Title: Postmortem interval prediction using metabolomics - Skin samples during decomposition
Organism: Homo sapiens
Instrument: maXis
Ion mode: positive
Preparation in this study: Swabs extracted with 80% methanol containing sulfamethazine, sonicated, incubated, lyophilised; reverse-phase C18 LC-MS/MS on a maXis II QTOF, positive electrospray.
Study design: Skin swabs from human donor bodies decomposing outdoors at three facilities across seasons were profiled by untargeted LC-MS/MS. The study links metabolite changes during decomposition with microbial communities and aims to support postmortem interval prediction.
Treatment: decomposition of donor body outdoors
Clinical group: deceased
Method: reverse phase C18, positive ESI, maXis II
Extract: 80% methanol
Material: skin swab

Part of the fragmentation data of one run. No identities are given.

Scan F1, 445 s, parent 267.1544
m/z	norm. int. (%)
137.128	100
173.121	95
191.178	64
233.114	95
249.155	51
251.199	66
251.228	59
265.028	56
265.208	52
265.254	90

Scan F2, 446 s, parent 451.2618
m/z	norm. int. (%)
85.025	35
131.089	38
196.074	30
223.193	30
227.180	33
241.199	30
250.162	28
340.280	53
413.335	48
422.838	43
431.345	100
435.350	82
437.389	32
449.328	36

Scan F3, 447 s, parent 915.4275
m/z	norm. int. (%)
259.029	6
315.094	13
443.179	2
499.243	3
527.198	2
527.241	6
545.245	4
601.309	100
602.314	37
603.320	5

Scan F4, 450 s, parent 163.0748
m/z	norm. int. (%)
105.035	71
106.035	18
163.071	100

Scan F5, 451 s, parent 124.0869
m/z	norm. int. (%)
123.096	33
124.057	14
124.090	100

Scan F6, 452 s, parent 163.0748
m/z	norm. int. (%)
105.001	13
105.016	13
105.043	17
131.062	11
163.072	100

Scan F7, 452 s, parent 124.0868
m/z	norm. int. (%)
123.115	16
124.030	9
124.044	14
124.087	100

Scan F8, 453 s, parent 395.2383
m/z	norm. int. (%)
97.094	27
105.049	33
117.066	27
136.083	24
145.103	39
147.120	49
173.134	27
241.183	45
247.243	23
266.112	24
299.270	24
347.286	27
377.331	42
395.243	100

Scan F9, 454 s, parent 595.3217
m/z	norm. int. (%)
89.025	23
180.987	100
237.054	22
293.111	31
297.246	20
349.168	22
350.171	18
367.186	24
465.153	19
465.189	43
521.242	43
539.254	21
540.276	19
595.323	73

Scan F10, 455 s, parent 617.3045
m/z	norm. int. (%)
179.063	5
259.035	13
269.133	12
270.137	2
275.023	3
287.093	3
315.093	18
331.094	7
389.164	6
487.163	5
543.236	3
561.247	7
562.251	2
617.305	100

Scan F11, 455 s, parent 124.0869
m/z	norm. int. (%)
123.081	15
124.086	100

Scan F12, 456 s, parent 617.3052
m/z	norm. int. (%)
179.066	5
259.034	9
269.131	10
270.140	2
275.026	4
315.095	18
316.099	2
331.093	4
351.140	2
389.163	5
405.160	2
561.244	7
615.326	2
617.304	100

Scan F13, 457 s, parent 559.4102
m/z	norm. int. (%)
222.963	3
233.109	3
261.100	7
262.144	3
294.146	3
309.233	3
325.172	3
347.262	3
369.289	3
425.287	3
426.344	3
557.224	4
557.382	3
559.418	100

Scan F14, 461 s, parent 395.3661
m/z	norm. int. (%)
85.098	41
86.074	44
86.091	31
124.891	31
132.100	75
139.151	36
145.093	50
252.195	38
275.267	39
342.229	31
377.319	32
379.336	47
393.328	32
395.370	100

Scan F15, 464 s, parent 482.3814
m/z	norm. int. (%)
99.044	5
111.115	6
163.072	5
168.137	100
170.125	7
185.136	7
186.145	15
202.104	6
202.144	56
203.136	13
208.059	6
263.236	13
439.293	7
479.327	5

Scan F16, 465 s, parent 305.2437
m/z	norm. int. (%)
89.019	32
121.081	19
127.150	17
145.083	100
146.085	22
149.059	4
205.146	17
219.156	16
249.189	31
303.299	14

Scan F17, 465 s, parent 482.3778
m/z	norm. int. (%)
97.104	9
98.059	6
125.139	6
168.137	100
169.147	12
170.116	9
186.150	13
202.138	23
217.135	7
349.135	7
444.296	6
464.358	7
465.373	6
480.378	8

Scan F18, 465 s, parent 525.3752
m/z	norm. int. (%)
179.112	5
211.052	5
211.082	5
211.206	4
213.157	5
215.144	4
217.159	6
251.046	4
263.053	8
425.219	4
523.259	5
523.324	17
523.356	24
525.370	100

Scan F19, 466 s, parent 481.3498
m/z	norm. int. (%)
97.104	5
111.072	4
125.063	4
168.129	7
170.121	8
178.095	4
202.145	4
218.997	5
278.265	4
313.274	4
439.254	4
478.368	8
479.345	6
481.347	100

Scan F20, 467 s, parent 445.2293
m/z	norm. int. (%)
175.113	9
234.128	8
256.185	9
270.174	9
315.101	10
315.227	9
389.169	11
409.324	15
409.352	19
427.312	12
427.342	10
428.349	9
443.335	56
445.234	100

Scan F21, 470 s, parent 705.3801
m/z	norm. int. (%)
184.063	8
184.084	8
232.053	5
325.205	8
365.132	40
366.130	8
520.176	5
542.367	5
542.410	6
649.337	11
702.494	7
702.535	7
703.511	8
705.379	100

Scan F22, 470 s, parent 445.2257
m/z	norm. int. (%)
153.074	9
171.111	9
251.167	14
261.183	8
303.181	10
303.228	32
315.093	15
333.098	8
389.171	12
403.265	12
443.204	12
443.333	55
443.403	9
445.232	100

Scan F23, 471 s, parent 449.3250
m/z	norm. int. (%)
195.128	10
213.103	7
215.150	8
264.015	9
269.078	7
297.246	7
297.264	9
303.236	26
311.046	9
431.345	11
432.360	7
434.371	7
447.371	9
449.323	100

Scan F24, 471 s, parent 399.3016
m/z	norm. int. (%)
111.042	8
135.125	8
140.116	11
144.074	11
163.079	10
177.165	9
179.151	7
182.079	6
233.179	7
381.313	7
383.337	6
397.277	8
397.366	6
399.306	100

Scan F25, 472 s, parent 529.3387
m/z	norm. int. (%)
227.122	100
228.131	47
245.112	31
245.140	37
251.051	93
269.043	48
269.065	78
325.105	61
325.129	79
353.205	29
381.195	51
455.229	40
455.267	40
509.375	63

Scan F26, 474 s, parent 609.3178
m/z	norm. int. (%)
119.052	5
163.085	5
203.167	6
216.144	5
222.204	5
252.055	6
279.236	5
313.345	6
365.138	5
441.140	6
553.264	17
575.447	5
591.400	6
609.321	100

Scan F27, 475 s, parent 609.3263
m/z	norm. int. (%)
117.087	23
156.085	24
179.111	23
189.163	40
270.216	24
277.222	23
291.187	22
293.203	35
309.172	30
361.082	24
575.413	23
593.469	34
607.400	50
609.322	100

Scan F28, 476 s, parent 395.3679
m/z	norm. int. (%)
95.083	19
145.105	25
147.114	21
151.151	19
157.099	41
175.151	35
184.119	21
187.152	27
199.000	21
226.164	19
233.230	25
243.174	22
393.315	66
395.373	100

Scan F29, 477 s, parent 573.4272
m/z	norm. int. (%)
127.069	48
149.088	45
167.108	69
173.113	49
217.112	50
311.080	95
313.208	54
337.111	79
365.144	98
366.120	54
368.128	46
497.240	69
553.426	45
571.399	100

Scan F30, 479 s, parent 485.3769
m/z	norm. int. (%)
123.116	4
187.101	4
209.073	4
213.164	4
233.076	3
279.231	5
283.183	3
295.176	3
357.130	3
411.335	3
427.236	3
483.298	3
483.361	4
485.374	100
